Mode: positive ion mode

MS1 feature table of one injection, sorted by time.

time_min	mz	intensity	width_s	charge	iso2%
6.92	158.006	3.1e1	3	-	-
6.92	130.012	2.1e1	14	-	-
6.93	112.021	3.5e1	33	-	-
6.94	847.169	1.8e1	3	-	-
6.95	186.959	4.0e1	12	-	-
6.97	285.163	4.2e1	3	-	-
6.97	102.018	2.0e1	7	-	-
6.98	111.024	6.1e1	7	-	-
6.98	291.188	1.7e1	5	-	-
6.99	631.114	2.7e1	4	-	-
6.99	491.107	2.5e1	5	-	-
7.00	616.240	1.9e1	6	-	-
7.04	839.163	1.7e1	5	-	-
7.04	479.109	1.6e1	5	-	-
7.04	130.014	2.2e1	10	-	-
7.07	330.066	5.5e1	5	-	-
7.08	330.058	4.6e1	5	-	-
7.08	111.991	2.8e1	4	-	-
7.08	112.022	2.5e1	9	-	-
7.08	426.015	2.5e1	4	-	-
7.09	110.023	2.3e1	8	-	-
7.14	908.218	2.5e1	4	-	-
7.15	301.061	7.1e1	4	-	-
7.15	374.277	4.2e1	5	-	-
7.15	213.148	8.0e1	5	-	-
7.15	360.261	6.7e1	6	-	-
7.15	307.076	6.4e1	5	-	-
7.15	1091.423	6.1e1	5	-	-
7.15	133.105	4.8e1	5	-	-
7.15	424.133	4.5e1	4	-	-
7.15	167.146	4.1e1	4	-	-
7.15	171.107	3.0e1	4	-	-
7.16	311.213	7.1e1	4	-	-
7.16	346.242	6.7e1	5	1	-
7.16	695.358	5.4e1	4	1	-
7.16	353.204	4.8e1	3	-	-
7.16	267.064	4.5e1	4	-	-
7.16	706.328	4.1e1	5	-	-
7.16	167.143	3.8e1	6	-	-
7.16	692.312	3.7e1	3	-	-
